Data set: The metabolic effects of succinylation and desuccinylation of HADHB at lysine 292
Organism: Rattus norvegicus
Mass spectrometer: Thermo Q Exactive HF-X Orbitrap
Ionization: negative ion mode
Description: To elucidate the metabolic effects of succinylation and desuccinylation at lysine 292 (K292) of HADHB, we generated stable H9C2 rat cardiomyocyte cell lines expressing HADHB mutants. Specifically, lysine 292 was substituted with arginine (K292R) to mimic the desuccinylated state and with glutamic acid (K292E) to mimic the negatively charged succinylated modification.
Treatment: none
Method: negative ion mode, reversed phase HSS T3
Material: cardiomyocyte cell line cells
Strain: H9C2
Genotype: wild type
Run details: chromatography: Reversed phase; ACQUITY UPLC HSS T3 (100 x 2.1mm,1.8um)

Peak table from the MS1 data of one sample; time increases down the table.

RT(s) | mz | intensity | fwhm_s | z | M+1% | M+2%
183 | 286.0643 | 7.0e5 | 7 | - | - | -
183 | 319.0934 | 4.5e5 | 14 | - | - | -
184 | 143.0700 | 6.6e6 | 55 | - | - | -
184 | 527.1636 | 1.0e6 | 6 | - | - | -
184 | 108.0443 | 8.8e5 | 14 | - | - | -
184 | 314.9786 | 4.8e5 | 17 | - | - | -
185 | 241.1181 | 2.8e6 | 8 | 1 | 16 | -
185 | 171.0268 | 2.7e6 | 64 | - | - | -
185 | 570.2780 | 2.5e6 | 5 | 1 | 33 | -
185 | 225.0073 | 2.3e6 | 8 | - | - | -
185 | 278.9938 | 9.0e5 | 6 | - | - | -
185 | 374.2211 | 6.6e5 | 8 | - | - | -
185 | 510.6752 | 5.5e5 | 4 | - | - | -
185 | 263.0776 | 4.9e5 | 6 | - | - | -
185 | 253.0304 | 4.6e5 | 11 | - | - | -
185 | 314.9046 | 4.5e5 | 12 | - | - | -
186 | 96.9624 | 7.8e5 | 29 | - | - | -
186 | 840.4838 | 7.4e5 | 4 | - | - | -
186 | 180.0659 | 6.0e5 | 46 | - | - | -
186 | 565.0432 | 5.5e5 | 12 | - | - | -
186 | 201.0377 | 5.3e5 | 38 | - | - | -
186 | 167.0339 | 4.9e5 | 8 | - | - | -
186 | 203.0916 | 4.8e5 | 13 | - | - | -
186 | 460.1749 | 4.7e5 | 8 | - | - | -
186 | 162.8927 | 4.6e5 | 35 | - | - | -
187 | 612.2724 | 2.3e6 | 7 | 2 | 77 | -
188 | 159.0649 | 4.2e6 | 28 | - | - | -
189 | 164.8351 | 7.9e5 | 47 | - | - | -
189 | 279.0809 | 6.9e5 | 11 | - | - | -
189 | 802.9573 | 5.8e5 | 5 | - | - | -
189 | 158.0811 | 2.6e6 | 17 | - | - | -
189 | 351.0270 | 7.0e5 | 8 | - | - | -
189 | 143.0203 | 6.5e5 | 16 | - | - | -
189 | 389.0780 | 5.9e5 | 14 | - | - | -
189 | 236.0939 | 5.3e5 | 11 | - | - | -
190 | 289.0270 | 9.0e5 | 8 | - | - | -
190 | 234.9756 | 8.1e5 | 29 | - | - | -
190 | 313.0734 | 8.0e5 | 8 | - | - | -
190 | 197.1177 | 6.6e5 | 44 | - | - | -
190 | 212.0014 | 6.2e5 | 11 | - | - | -
190 | 526.1837 | 5.6e5 | 9 | - | - | -
190 | 174.0009 | 4.6e5 | 22 | - | - | -
191 | 241.2164 | 1.9e6 | 257 | - | - | -
191 | 89.0298 | 1.0e6 | 38 | - | - | -
191 | 689.3139 | 9.8e5 | 7 | 2 | 61 | -
191 | 346.0550 | 6.6e5 | 49 | - | - | -
192 | 760.9244 | 1.0e6 | 5 | 2 | 100 | -
192 | 210.9096 | 4.6e5 | 12 | - | - | -
192 | 214.0635 | 4.0e6 | 6 | 1 | 13 | 36
192 | 178.0862 | 2.1e6 | 5 | - | - | -
192 | 283.0831 | 6.0e5 | 15 | - | - | -
193 | 232.9743 | 2.5e6 | 65 | - | - | -
193 | 410.5633 | 9.8e5 | 18 | - | - | -
193 | 215.0916 | 6.8e5 | 44 | - | - | -
193 | 110.8980 | 5.1e5 | 32 | - | - | -
195 | 501.1778 | 3.1e6 | 6 | - | - | -
195 | 577.2927 | 2.2e6 | 5 | 2 | 65 | -
195 | 401.2195 | 1.8e6 | 6 | - | - | -
195 | 577.1742 | 8.3e5 | 8 | - | - | -
195 | 199.0606 | 7.7e5 | 15 | - | - | -
195 | 333.1115 | 6.2e5 | 7 | - | - | -
195 | 97.0396 | 5.3e5 | 13 | - | - | -
195 | 275.1029 | 2.1e6 | 7 | 1 | 23 | -
195 | 250.0251 | 2.0e6 | 7 | - | - | -
195 | 228.0429 | 1.3e6 | 7 | - | - | -
195 | 312.0258 | 1.1e6 | 8 | - | - | -
195 | 290.0428 | 9.1e5 | 8 | - | - | -
195 | 149.0236 | 7.7e5 | 18 | - | - | -
195 | 439.1657 | 7.7e5 | 7 | 2 | 57 | -
195 | 252.0215 | 7.5e5 | 6 | - | - | -
195 | 121.0383 | 6.5e5 | 14 | - | - | -
196 | 274.0698 | 2.1e6 | 7 | - | - | -
196 | 118.0398 | 1.8e6 | 5 | - | - | -
196 | 593.2755 | 1.6e6 | 8 | - | - | -
196 | 189.0289 | 8.2e5 | 9 | - | - | -
196 | 85.0648 | 6.7e5 | 10 | - | - | -
196 | 599.1511 | 4.7e5 | 5 | - | - | -
197 | 239.0594 | 3.4e6 | 12 | - | - | -
197 | 488.1593 | 3.2e6 | 8 | 1 | 27 | -
197 | 197.0925 | 2.1e6 | 7 | - | - | -
197 | 125.0233 | 1.9e6 | 30 | - | - | -
197 | 134.8641 | 1.4e6 | 41 | - | - | -
197 | 213.0742 | 1.1e6 | 11 | - | - | -
197 | 185.0914 | 6.5e5 | 8 | - | - | -
197 | 153.1022 | 5.6e5 | 5 | - | - | -
197 | 559.1348 | 4.8e5 | 5 | - | - | -
197 | 230.0396 | 4.6e5 | 5 | - | - | -
198 | 438.6665 | 1.9e6 | 7 | 1 | 23 | -
198 | 784.1451 | 1.3e6 | 15 | - | - | -
198 | 267.0571 | 6.7e5 | 4 | - | - | -
198 | 348.0977 | 5.4e5 | 3 | - | - | -
198 | 212.0902 | 5.1e5 | 22 | - | - | -
198 | 251.0295 | 4.8e5 | 8 | - | - | -
198 | 283.1179 | 4.5e5 | 3 | - | - | -
198 | 210.9285 | 4.5e5 | 25 | - | - | -
198 | 289.0852 | 1.4e6 | 14 | - | - | -
198 | 192.9578 | 6.0e5 | 26 | - | - | -
198 | 165.0546 | 4.7e5 | 13 | - | - | -
198 | 313.0821 | 4.7e5 | 5 | - | - | -
199 | 512.7689 | 1.0e6 | 5 | 2 | 63 | -
